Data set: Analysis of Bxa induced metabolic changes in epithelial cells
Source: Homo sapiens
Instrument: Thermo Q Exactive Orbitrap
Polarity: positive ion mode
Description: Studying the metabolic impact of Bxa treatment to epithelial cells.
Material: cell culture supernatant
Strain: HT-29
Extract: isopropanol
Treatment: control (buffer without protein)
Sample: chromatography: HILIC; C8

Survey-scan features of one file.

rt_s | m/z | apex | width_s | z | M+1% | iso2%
606 | 74.096 | 9.3e4 | 9 | - | - | -
607 | 220.935 | 4.1e4 | 28 | - | - | -
607 | 166.086 | 3.9e4 | 189 | - | - | -
608 | 262.180 | 2.9e4 | 33 | - | - | -
610 | 156.077 | 1.3e5 | 4 | - | - | -
610 | 124.087 | 2.9e4 | 21 | - | - | -
611 | 128.071 | 4.5e4 | 68 | - | - | -
611 | 223.988 | 2.4e4 | 266 | - | - | -
611 | 709.446 | 1.1e5 | 6 | 1 | 33 | -
612 | 203.081 | 1.2e5 | 4 | - | - | -
612 | 102.128 | 3.9e4 | 282 | - | - | -
612 | 86.096 | 7.1e4 | 4 | - | - | -
612 | 171.096 | 2.9e4 | 19 | - | - | -
612 | 74.096 | 9.7e4 | 8 | - | - | -
612 | 709.948 | 7.4e4 | 7 | - | - | -
612 | 289.293 | 4.7e4 | 217 | - | - | -
614 | 282.905 | 2.9e4 | 32 | - | - | -
614 | 526.432 | 2.3e4 | 174 | 1 | 40 | -
614 | 215.139 | 2.0e4 | 5 | - | - | -
615 | 156.077 | 1.1e5 | 6 | - | - | -
615 | 288.922 | 4.1e4 | 29 | - | - | -
615 | 330.300 | 2.2e4 | 182 | - | - | -
615 | 143.997 | 8.1e4 | 8 | - | - | -
615 | 391.188 | 2.0e4 | 6 | - | - | -
616 | 216.085 | 8.0e4 | 56 | - | - | -
616 | 296.046 | 7.7e4 | 26 | 1 | 5 | -
616 | 228.196 | 4.2e4 | 363 | - | - | -
616 | 163.133 | 1.5e5 | 24 | - | - | -
616 | 74.096 | 9.4e4 | 1 | - | - | -
616 | 84.960 | 9.0e4 | 20 | - | - | -
617 | 203.081 | 1.2e5 | 3 | - | - | -
617 | 167.013 | 6.1e4 | 66 | - | - | -
618 | 144.982 | 5.7e4 | 54 | - | - | -
618 | 74.096 | 1.0e5 | 15 | - | - | -
619 | 163.133 | 1.5e5 | 25 | - | - | -
620 | 491.247 | 2.0e4 | 4 | 1 | 26 | -
621 | 731.459 | 7.5e4 | 6 | 2 | 69 | -
621 | 494.654 | 2.3e4 | 7 | - | - | -
621 | 192.074 | 2.2e4 | 8 | - | - | -
621 | 493.651 | 1.8e5 | 7 | 3 | 73 | -
622 | 494.319 | 6.5e4 | 7 | - | - | -
622 | 558.262 | 2.2e4 | 18 | - | - | -
623 | 604.255 | 7.4e4 | 15 | - | - | -
623 | 732.462 | 2.1e4 | 8 | - | - | -
623 | 176.092 | 5.3e4 | 15 | - | - | -
623 | 407.188 | 3.5e4 | 14 | - | - | -
623 | 425.199 | 3.4e4 | 13 | - | - | -
624 | 603.292 | 2.8e4 | 12 | - | - | -
625 | 252.144 | 4.0e4 | 4 | 1 | 10 | -
626 | 307.653 | 9.8e4 | 19 | - | - | -
626 | 666.226 | 2.6e4 | 13 | - | - | -
626 | 318.600 | 2.2e4 | 15 | - | - | -
627 | 156.077 | 8.6e4 | 2 | - | - | -
627 | 614.300 | 5.6e4 | 17 | 1 | 29 | 9
627 | 596.289 | 4.3e4 | 10 | - | - | -
627 | 308.155 | 2.5e4 | 13 | - | - | -
628 | 156.077 | 8.6e4 | 2 | - | - | -
629 | 198.124 | 2.7e4 | 4 | - | - | -
629 | 298.648 | 3.3e4 | 9 | - | - | -
629 | 113.107 | 2.8e4 | 5 | - | - | -
631 | 544.247 | 4.7e4 | 24 | - | - | -
631 | 177.123 | 3.3e4 | 13 | - | - | -
632 | 156.077 | 9.3e4 | 4 | - | - | -
632 | 685.283 | 8.5e4 | 17 | - | - | -
633 | 753.472 | 5.0e4 | 7 | 1 | 39 | -
633 | 686.286 | 2.3e4 | 13 | - | - | -
633 | 362.118 | 2.3e4 | 12 | - | - | -
634 | 508.995 | 7.2e4 | 6 | - | - | -
634 | 141.959 | 4.8e4 | 38 | - | - | -
635 | 508.661 | 1.3e5 | 7 | - | - | -
635 | 296.066 | 5.9e4 | 4 | 1 | 10 | 8
635 | 537.195 | 5.9e4 | 3 | 1 | 16 | -
635 | 753.974 | 4.0e4 | 7 | - | - | -
635 | 104.107 | 6.4e4 | 4 | - | - | -
635 | 429.197 | 1.9e4 | 3 | 2 | 37 | -
636 | 344.143 | 2.6e4 | 11 | - | - | -
636 | 509.329 | 2.2e4 | 7 | - | - | -
637 | 74.096 | 7.7e4 | 8 | - | - | -
637 | 140.068 | 2.7e4 | 43 | - | - | -
638 | 164.074 | 4.3e4 | 7 | - | - | -
638 | 156.077 | 7.6e4 | 20 | - | - | -
638 | 102.055 | 4.1e4 | 7 | - | - | -
641 | 86.096 | 5.0e4 | 7 | - | - | -
641 | 74.096 | 8.2e4 | 3 | 1 | 6 | -
642 | 203.081 | 1.1e5 | 1 | - | - | -
642 | 241.130 | 2.3e4 | 6 | - | - | -
645 | 74.096 | 8.1e4 | 3 | - | - | -
645 | 141.959 | 6.7e4 | 12 | - | - | -
645 | 203.081 | 1.1e5 | 10 | - | - | -
645 | 775.485 | 5.7e4 | 7 | 2 | 73 | -
645 | 260.197 | 4.8e4 | 4 | 1 | 11 | -
646 | 524.005 | 2.8e4 | 6 | - | - | -
648 | 250.178 | 4.0e4 | 106 | - | - | -
651 | 74.096 | 9.1e4 | 6 | - | - | -
651 | 84.960 | 6.4e4 | 41 | - | - | -
652 | 86.096 | 5.7e4 | 12 | - | - | -
655 | 141.959 | 7.3e4 | 9 | - | - | -
655 | 74.096 | 9.1e4 | 7 | - | - | -
657 | 86.096 | 5.8e4 | 81 | - | - | -
657 | 144.982 | 5.8e4 | 18 | - | - | -
